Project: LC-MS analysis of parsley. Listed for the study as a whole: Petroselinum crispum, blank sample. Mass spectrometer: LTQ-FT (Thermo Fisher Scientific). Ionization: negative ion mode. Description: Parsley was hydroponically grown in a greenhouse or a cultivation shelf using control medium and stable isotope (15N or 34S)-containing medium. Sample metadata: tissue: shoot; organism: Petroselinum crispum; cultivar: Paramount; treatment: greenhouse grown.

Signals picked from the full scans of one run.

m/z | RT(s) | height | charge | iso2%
442.0036 | 3036 | 1.9e4 | - | -
311.0565 | 3038 | 7.4e4 | 1 | -
1403.2815 | 3038 | 4.6e4 | 2 | -
1144.2278 | 3038 | 4.0e4 | 2 | -
649.9900 | 3038 | 3.2e4 | - | -
1418.2865 | 3038 | 2.5e4 | 2 | -
373.1872 | 3038 | 2.3e4 | - | -
517.0898 | 3038 | 2.0e4 | - | -
1225.7557 | 3038 | 1.9e4 | - | -
975.3153 | 3040 | 4.5e4 | 1 | -
699.1778 | 3040 | 4.1e4 | 1 | -
1093.2471 | 3040 | 4.1e4 | 1 | -
581.5614 | 3040 | 3.9e4 | - | -
739.1884 | 3040 | 3.8e4 | 1 | -
885.1738 | 3040 | 2.3e4 | 2 | -
953.3303 | 3042 | 4.5e4 | 1 | -
581.6019 | 3042 | 4.1e4 | - | -
526.2142 | 3042 | 3.6e4 | - | -
617.1516 | 3042 | 3.4e4 | 1 | -
613.9123 | 3042 | 2.9e4 | - | -
480.4564 | 3042 | 2.8e4 | - | -
481.2296 | 3044 | 3.3e4 | 1 | -
963.3153 | 3044 | 2.6e4 | 1 | -
526.2021 | 3044 | 2.5e4 | - | -
650.0103 | 3044 | 2.4e4 | - | -
435.2239 | 3044 | 2.2e4 | - | -
480.4462 | 3044 | 1.9e4 | - | -
1019.2683 | 3047 | 4.9e4 | 1 | 20
575.1411 | 3049 | 8.5e4 | 1 | -
611.2561 | 3049 | 5.8e4 | 1 | -
613.8952 | 3049 | 1.8e4 | - | -
1033.2827 | 3050 | 4.0e4 | 1 | -
667.3182 | 3050 | 2.7e4 | 1 | -
526.1938 | 3050 | 2.4e4 | - | -
957.2307 | 3050 | 2.2e4 | 1 | -
705.2031 | 3052 | 5.5e4 | 1 | 10
563.1410 | 3052 | 4.4e4 | 1 | -
1097.3719 | 3054 | 4.2e4 | 1 | 22
975.2420 | 3054 | 2.8e4 | 1 | -
661.2714 | 3054 | 2.0e4 | 1 | -
905.3664 | 3054 | 1.8e4 | - | -
509.2244 | 3056 | 7.3e4 | 1 | -
761.2295 | 3056 | 4.1e4 | 1 | -
597.1829 | 3058 | 5.2e4 | 1 | -
413.1457 | 3058 | 2.3e4 | 1 | -
693.2034 | 3060 | 2.0e4 | 1 | -
735.3075 | 3060 | 1.9e4 | 1 | -
489.1982 | 3062 | 8.5e4 | 1 | -
443.1926 | 3062 | 5.3e4 | 1 | -
1019.3409 | 3062 | 3.0e4 | - | -
423.2240 | 3062 | 2.3e4 | - | -
995.3415 | 3062 | 1.9e4 | - | -
679.3548 | 3064 | 2.7e4 | 1 | -
721.1620 | 3064 | 1.8e4 | 1 | -
991.3103 | 3066 | 4.5e4 | 1 | 29
581.5610 | 3066 | 2.3e4 | - | -
526.1760 | 3066 | 2.2e4 | - | -
1003.4615 | 3066 | 1.9e4 | 1 | -
1313.2697 | 3069 | 4.3e4 | 1 | 27
569.1881 | 3069 | 3.6e4 | 1 | -
931.2520 | 3069 | 3.1e4 | 1 | -
1253.2850 | 3069 | 2.7e4 | 1 | 25
1065.1721 | 3069 | 1.8e4 | 1 | -
1283.2938 | 3071 | 7.2e4 | 1 | 29
284.0329 | 3071 | 3.7e4 | 1 | -
1071.2998 | 3071 | 2.1e4 | 1 | -
736.6620 | 3071 | 2.0e4 | - | -
983.3421 | 3073 | 5.5e4 | 1 | -
481.2294 | 3073 | 4.9e4 | 1 | -
839.3918 | 3073 | 3.3e4 | 1 | -
581.5793 | 3073 | 2.9e4 | - | -
649.9984 | 3073 | 2.7e4 | - | -
526.1918 | 3073 | 2.7e4 | - | -
613.8881 | 3073 | 2.2e4 | - | -
953.3301 | 3073 | 2.2e4 | 1 | -
1381.2054 | 3073 | 2.0e4 | - | -
1153.3619 | 3073 | 1.8e4 | 1 | -
1183.3728 | 3075 | 6.2e4 | 1 | 21
633.1828 | 3075 | 4.9e4 | 1 | -
435.2241 | 3075 | 4.1e4 | 1 | -
1121.2771 | 3075 | 2.5e4 | - | -
729.1884 | 3075 | 2.2e4 | 1 | -
639.3237 | 3075 | 2.0e4 | 1 | -
883.2302 | 3075 | 1.9e4 | - | -
1225.2890 | 3077 | 4.8e4 | 1 | -
761.2299 | 3077 | 4.2e4 | - | -
526.1840 | 3077 | 1.9e4 | - | -
1223.3836 | 3079 | 6.4e4 | 1 | 31
1227.2675 | 3079 | 6.3e4 | 1 | 24
691.2622 | 3079 | 1.8e4 | 1 | -
649.9862 | 3081 | 1.9e4 | - | -
816.1991 | 3084 | 9.4e4 | 1 | 10
511.1463 | 3084 | 3.7e4 | 1 | -
613.2506 | 3086 | 9.1e4 | 1 | -
772.2092 | 3086 | 2.2e4 | 1 | -
1364.3166 | 3086 | 1.8e4 | 1 | 35
639.2301 | 3086 | 1.7e4 | - | -
695.2187 | 3088 | 1.7e4 | 1 | -
1125.3282 | 3090 | 3.5e4 | 1 | 22
1021.2630 | 3090 | 2.9e4 | 1 | 23
971.3410 | 3092 | 5.1e4 | 1 | 15
533.2245 | 3092 | 4.6e4 | 1 | -
469.2295 | 3092 | 4.5e4 | 1 | -
1199.2644 | 3092 | 4.5e4 | - | -
1111.2576 | 3092 | 2.1e4 | 1 | 25
466.1988 | 3092 | 2.0e4 | 1 | -
549.1253 | 3092 | 1.8e4 | - | -
547.1461 | 3094 | 7.1e4 | - | -
423.2240 | 3094 | 6.0e4 | 1 | -
767.3707 | 3094 | 4.1e4 | 1 | 15
647.2922 | 3094 | 3.6e4 | 1 | -
650.0092 | 3094 | 2.3e4 | - | -
699.2505 | 3094 | 2.1e4 | 1 | -
480.4424 | 3094 | 1.7e4 | - | -
593.1516 | 3096 | 5.5e4 | 1 | -
937.3139 | 3096 | 2.1e4 | 1 | -
581.5907 | 3096 | 1.9e4 | - | -
777.1877 | 3098 | 8.5e4 | 1 | 8
651.1560 | 3098 | 2.6e4 | - | -
526.2030 | 3098 | 1.8e4 | - | -
969.2312 | 3101 | 2.5e4 | 1 | 15
526.1962 | 3101 | 2.3e4 | - | -
579.3027 | 3101 | 2.0e4 | 1 | -
1241.3426 | 3101 | 1.8e4 | 1 | -
397.1505 | 3103 | 4.3e4 | - | -
633.1827 | 3103 | 4.3e4 | - | -
1019.3408 | 3103 | 2.1e4 | - | -
1183.3932 | 3103 | 1.9e4 | 1 | -
1109.2989 | 3103 | 1.9e4 | 1 | -
769.1615 | 3103 | 1.8e4 | 1 | -
993.2891 | 3105 | 3.0e4 | 1 | 18
1121.2770 | 3105 | 3.0e4 | 1 | -
593.2088 | 3105 | 2.6e4 | 1 | -
1033.3396 | 3107 | 2.4e4 | 1 | -
849.2457 | 3107 | 2.2e4 | 1 | -
883.2296 | 3109 | 5.3e4 | 1 | 11
811.2088 | 3109 | 4.4e4 | 1 | -
805.3299 | 3109 | 2.2e4 | 1 | -
441.1405 | 3109 | 1.9e4 | - | -
397.1507 | 3111 | 8.0e4 | 1 | -
1091.2886 | 3111 | 2.2e4 | 1 | -
883.2873 | 3111 | 2.2e4 | 1 | -
584.2652 | 3111 | 1.8e4 | 1 | -
443.1562 | 3111 | 1.8e4 | 1 | -
989.2573 | 3113 | 4.5e4 | 1 | 18
575.2714 | 3113 | 3.1e4 | 1 | -
763.2452 | 3113 | 2.3e4 | 1 | -
899.2824 | 3113 | 2.3e4 | 1 | -
1003.4610 | 3113 | 1.8e4 | 1 | -
1005.2516 | 3115 | 3.2e4 | 1 | 19
889.3705 | 3117 | 4.5e4 | 1 | -
765.1883 | 3117 | 2.6e4 | 1 | -
905.3653 | 3118 | 4.2e4 | 1 | -
803.2765 | 3123 | 1.9e4 | 1 | -
693.2773 | 3123 | 1.8e4 | 1 | -
585.2192 | 3125 | 2.7e4 | 1 | -
636.1655 | 3125 | 2.2e4 | 1 | -
1127.3831 | 3125 | 1.8e4 | 1 | -
695.3492 | 3125 | 1.7e4 | 1 | -
647.1984 | 3130 | 3.0e4 | 1 | -
577.2870 | 3130 | 2.9e4 | 1 | -
1097.3723 | 3132 | 5.3e4 | 1 | -
605.1370 | 3132 | 2.0e4 | - | -
581.5597 | 3132 | 1.9e4 | - | -
941.4603 | 3134 | 9.0e4 | 1 | 17
1139.3837 | 3134 | 6.3e4 | 1 | -
1099.3883 | 3134 | 6.2e4 | 1 | 19
813.3763 | 3134 | 3.5e4 | 1 | -
933.4705 | 3134 | 3.0e4 | 1 | -
751.2118 | 3134 | 2.9e4 | 1 | -
510.2198 | 3134 | 2.8e4 | 1 | -
1255.3014 | 3134 | 2.6e4 | 1 | 40
635.2560 | 3134 | 2.4e4 | 1 | -
483.2006 | 3134 | 2.0e4 | 1 | 47
1053.3828 | 3134 | 1.8e4 | 1 | -
526.1733 | 3134 | 1.8e4 | - | -
649.9810 | 3134 | 1.8e4 | - | -
1153.2691 | 3136 | 7.9e4 | 1 | 20
1297.3113 | 3136 | 7.9e4 | 1 | 23
587.1412 | 3136 | 5.0e4 | 1 | -
1355.3523 | 3136 | 5.0e4 | 1 | 26
717.2037 | 3136 | 2.8e4 | 1 | -
1239.2689 | 3136 | 1.9e4 | 1 | -
1211.3106 | 3136 | 1.8e4 | 1 | -
917.4603 | 3138 | 2.6e4 | 1 | -
581.5819 | 3138 | 2.5e4 | - | -
661.1776 | 3138 | 2.4e4 | 1 | -
1257.4476 | 3138 | 2.3e4 | - | -
526.1941 | 3138 | 2.2e4 | - | -
650.0003 | 3138 | 2.1e4 | - | -
441.2497 | 3138 | 1.7e4 | - | -
709.1777 | 3138 | 1.7e4 | 1 | -
581.5751 | 3140 | 2.3e4 | - | -
526.1875 | 3140 | 2.2e4 | - | -
690.6132 | 3140 | 1.7e4 | - | -
613.8790 | 3140 | 1.7e4 | - | -
577.2145 | 3141 | 7.4e4 | 1 | -
1173.4252 | 3141 | 5.5e4 | 1 | 21
971.3400 | 3141 | 4.2e4 | 1 | 19
533.2244 | 3141 | 4.0e4 | 1 | -
1115.3824 | 3141 | 3.4e4 | 1 | -
649.9894 | 3141 | 2.4e4 | - | -
669.1463 | 3143 | 4.0e4 | 1 | -
1073.3729 | 3143 | 2.4e4 | 1 | -
526.1811 | 3143 | 1.9e4 | - | -
1043.2310 | 3146 | 3.4e4 | 1 | 16
632.1569 | 3146 | 1.8e4 | 2 | -
797.2296 | 3148 | 8.4e4 | 1 | 8
610.1619 | 3148 | 2.9e4 | 2 | -
1117.3998 | 3150 | 1.8e4 | 1 | -
1241.2850 | 3152 | 4.2e4 | 1 | 27
1387.3431 | 3155 | 8.0e4 | 1 | 27
1413.3954 | 3155 | 2.4e4 | 1 | 39
579.2302 | 3155 | 1.9e4 | 1 | -
581.5658 | 3155 | 1.9e4 | - | -
1443.3702 | 3155 | 1.9e4 | 1 | 34
313.0720 | 3155 | 1.8e4 | - | -
1141.3994 | 3157 | 6.8e4 | 1 | 18
1343.3163 | 3157 | 2.6e4 | 1 | -
793.0922 | 3157 | 2.0e4 | - | -
941.2724 | 3159 | 7.6e4 | 1 | 12
845.3812 | 3159 | 5.8e4 | 1 | 11
1091.3253 | 3159 | 5.7e4 | 1 | 18
397.1508 | 3159 | 2.0e4 | - | -
789.2820 | 3159 | 1.9e4 | 1 | -
353.1609 | 3161 | 6.8e4 | 1 | -
795.3079 | 3161 | 2.5e4 | 1 | -
1207.2788 | 3164 | 6.5e4 | 1 | 24
819.2138 | 3164 | 4.7e4 | 1 | 12
527.2438 | 3166 | 5.8e4 | 1 | -
559.1463 | 3166 | 4.7e4 | 2 | -
603.1359 | 3166 | 4.5e4 | 2 | -
581.1412 | 3166 | 3.3e4 | 2 | -
709.1621 | 3168 | 6.0e4 | 1 | 7
713.3027 | 3168 | 2.1e4 | 1 | -
383.1351 | 3170 | 4.3e4 | 1 | -
681.1673 | 3170 | 2.5e4 | - | -
699.2501 | 3172 | 3.7e4 | 1 | -
781.1979 | 3175 | 5.5e4 | 1 | 10
577.2872 | 3175 | 3.4e4 | 1 | -
493.3021 | 3175 | 1.8e4 | 1 | -
687.2867 | 3177 | 4.9e4 | 1 | -
567.1721 | 3177 | 3.0e4 | 1 | -
747.2137 | 3177 | 2.3e4 | 1 | -
553.2144 | 3180 | 3.2e4 | 1 | -
509.2245 | 3180 | 2.2e4 | 1 | -
1145.3365 | 3180 | 1.8e4 | 1 | -
413.1456 | 3182 | 5.4e4 | 1 | -
695.1827 | 3182 | 1.9e4 | 1 | -
607.1668 | 3184 | 2.1e4 | 1 | -
677.1723 | 3186 | 1.8e4 | 1 | -
721.1618 | 3189 | 4.9e4 | 1 | 7
471.1300 | 3189 | 3.9e4 | 1 | -
661.2710 | 3191 | 2.0e4 | - | -
681.1671 | 3193 | 3.1e4 | 1 | -
685.3805 | 3193 | 2.6e4 | 1 | 11
603.2660 | 3193 | 2.2e4 | 1 | -
737.2295 | 3196 | 2.8e4 | 1 | 7
469.2294 | 3196 | 2.2e4 | 1 | -
749.2294 | 3198 | 3.7e4 | 1 | -
423.2239 | 3198 | 2.2e4 | 1 | -
781.2188 | 3200 | 9.3e4 | 1 | 9
653.3386 | 3205 | 6.5e4 | 1 | 6
381.1193 | 3205 | 3.5e4 | 1 | -
863.3342 | 3205 | 2.9e4 | 1 | 13
873.3393 | 3205 | 2.9e4 | 1 | -
631.2411 | 3205 | 2.4e4 | 1 | -
941.2720 | 3207 | 2.0e4 | 1 | -
1085.3143 | 3209 | 1.9e4 | - | -
719.2190 | 3212 | 2.5e4 | 1 | -
775.3022 | 3217 | 9.1e4 | 1 | 7
883.2292 | 3217 | 5.4e4 | 1 | -
1027.2720 | 3219 | 5.1e4 | 1 | 19
849.2461 | 3219 | 2.8e4 | 1 | 12
1267.3008 | 3228 | 4.7e4 | 1 | 26
771.3806 | 3228 | 2.8e4 | 1 | 11
917.2509 | 3228 | 1.9e4 | 1 | -
825.1878 | 3231 | 2.6e4 | 1 | 13
1057.3774 | 3233 | 2.7e4 | 1 | 15
969.2300 | 3240 | 7.0e4 | 1 | 15
573.2556 | 3240 | 4.6e4 | 1 | -
631.1669 | 3243 | 4.5e4 | 1 | 9
685.3803 | 3243 | 4.1e4 | 1 | 8
471.1299 | 3243 | 4.0e4 | 1 | -
662.2748 | 3243 | 3.7e4 | 1 | -
481.2292 | 3245 | 3.2e4 | 1 | -
537.1616 | 3248 | 7.3e4 | 1 | 4
1117.5432 | 3250 | 5.2e4 | 1 | 18
775.3025 | 3250 | 3.0e4 | 1 | -
863.3340 | 3252 | 6.8e4 | 1 | 12
803.2035 | 3252 | 5.2e4 | 1 | -
1041.4179 | 3252 | 3.1e4 | 1 | -
921.3189 | 3252 | 2.1e4 | 1 | -
995.4127 | 3255 | 3.5e4 | 1 | 15
877.2771 | 3255 | 3.4e4 | 1 | 13
573.1254 | 3255 | 3.4e4 | 1 | -
529.1357 | 3255 | 2.1e4 | 1 | -
739.3392 | 3257 | 5.3e4 | 1 | 8
795.1770 | 3257 | 5.1e4 | 1 | 9
617.2619 | 3257 | 4.2e4 | 1 | 6
721.1769 | 3257 | 2.2e4 | 1 | -
1307.3104 | 3259 | 2.6e4 | 1 | 26
813.2243 | 3259 | 2.4e4 | 1 | -
635.1618 | 3262 | 2.7e4 | - | -
829.3491 | 3262 | 2.0e4 | 1 | -
733.2348 | 3264 | 2.7e4 | 1 | -
1087.5331 | 3264 | 1.9e4 | 1 | 20
587.1410 | 3266 | 2.0e4 | 1 | -
1231.3366 | 3266 | 1.9e4 | 1 | 25
593.1697 | 3268 | 3.2e4 | 2 | -
919.3032 | 3268 | 2.6e4 | 1 | -
593.1303 | 3271 | 5.1e4 | 1 | -
535.2400 | 3271 | 4.6e4 | 1 | -
403.1977 | 3271 | 3.4e4 | 1 | -
705.1669 | 3271 | 1.8e4 | 1 | -
679.1880 | 3275 | 3.1e4 | 1 | -
993.3608 | 3275 | 2.8e4 | 1 | 16
743.2192 | 3275 | 2.1e4 | 1 | -
873.2456 | 3275 | 1.8e4 | 1 | -
951.3279 | 3278 | 7.7e4 | 1 | 16
651.3232 | 3278 | 4.5e4 | 1 | 9
625.2139 | 3280 | 4.3e4 | 1 | -
771.3806 | 3280 | 3.5e4 | 1 | 11
997.3347 | 3280 | 3.0e4 | 1 | 20
663.1562 | 3285 | 1.7e4 | 1 | -
531.2815 | 3288 | 5.2e4 | 1 | -
957.2300 | 3290 | 2.3e4 | 1 | 15
435.2240 | 3292 | 1.9e4 | 1 | -
598.2810 | 3292 | 1.9e4 | 1 | -
949.3340 | 3294 | 7.2e4 | 1 | 8
1131.3353 | 3294 | 2.2e4 | 1 | 26
1025.2933 | 3298 | 2.0e4 | 1 | -
669.1462 | 3298 | 2.0e4 | 1 | -
623.1216 | 3298 | 1.8e4 | - | -
1095.2772 | 3301 | 7.0e4 | 1 | 27
1307.3103 | 3301 | 2.4e4 | 1 | 26
535.2763 | 3303 | 7.1e4 | 1 | -
637.2140 | 3305 | 2.8e4 | 1 | -
943.2665 | 3308 | 7.6e4 | 1 | 14
835.2298 | 3308 | 5.5e4 | 1 | 15
577.1933 | 3308 | 1.8e4 | 1 | -
779.2186 | 3310 | 2.5e4 | 1 | 10
1037.4231 | 3310 | 2.1e4 | 1 | 21
617.2618 | 3315 | 4.0e4 | 1 | 7
623.1980 | 3320 | 2.1e4 | 1 | -
635.1771 | 3322 | 4.0e4 | 1 | 9
827.4427 | 3327 | 2.0e4 | 1 | -
731.1821 | 3332 | 1.7e4 | 2 | -
721.1771 | 3334 | 6.9e4 | 1 | 8
1003.2515 | 3334 | 5.8e4 | 1 | 16
679.1517 | 3334 | 4.1e4 | 1 | -
687.1927 | 3334 | 1.7e4 | 2 | -
919.3036 | 3337 | 2.6e4 | 1 | 12
715.0973 | 3341 | 3.1e4 | 1 | -
657.0557 | 3341 | 2.5e4 | 1 | -
795.1783 | 3341 | 2.3e4 | 1 | -
531.2819 | 3345 | 3.4e4 | 1 | -
662.2758 | 3345 | 2.9e4 | 1 | -
581.5834 | 3345 | 2.6e4 | - | -
1211.2903 | 3345 | 2.6e4 | 1 | -
1147.4629 | 3345 | 2.6e4 | 1 | -
781.2926 | 3345 | 2.3e4 | 1 | -
571.1826 | 3345 | 2.0e4 | 1 | -
1089.4206 | 3347 | 5.8e4 | 1 | 19
526.1961 | 3347 | 2.4e4 | - | -
650.0048 | 3347 | 2.4e4 | - | -
1303.3742 | 3347 | 1.9e4 | 1 | -
613.8943 | 3347 | 1.9e4 | - | -
480.4415 | 3347 | 1.8e4 | - | -
581.5883 | 3350 | 2.6e4 | - | -
469.1510 | 3352 | 7.9e4 | 1 | -
615.1574 | 3352 | 4.9e4 | - | -
1144.2893 | 3352 | 2.9e4 | 2 | -
581.5695 | 3354 | 3.1e4 | - | -
1115.2230 | 3354 | 3.0e4 | 1 | -
557.1127 | 3354 | 2.8e4 | - | -
526.1818 | 3354 | 2.7e4 | - | -
163.0399 | 3354 | 2.6e4 | - | -
967.4291 | 3354 | 2.0e4 | - | -
480.4294 | 3354 | 1.9e4 | - | -
690.6092 | 3354 | 1.8e4 | - | -
736.6481 | 3354 | 1.8e4 | - | -
1124.1262 | 3354 | 1.7e4 | - | -
557.1176 | 3356 | 4.4e4 | - | -
1139.3254 | 3356 | 2.1e4 | 1 | -
163.0405 | 3356 | 1.9e4 | - | -
836.1990 | 3356 | 1.9e4 | 1 | -
581.5770 | 3358 | 2.5e4 | - | -
649.9965 | 3358 | 2.4e4 | - | -
1207.2793 | 3358 | 2.4e4 | 1 | 21
526.1888 | 3358 | 2.3e4 | - | -
557.1066 | 3358 | 2.1e4 | 1 | -
1007.3782 | 3358 | 1.9e4 | 1 | -
736.6618 | 3358 | 1.8e4 | - | -
1381.2108 | 3358 | 1.8e4 | - | -
480.4349 | 3358 | 1.7e4 | - | -
349.0934 | 3360 | 4.4e4 | 1 | -
515.1566 | 3360 | 3.8e4 | 1 | -
953.2734 | 3360 | 2.9e4 | 1 | -
739.2096 | 3360 | 2.8e4 | 1 | -
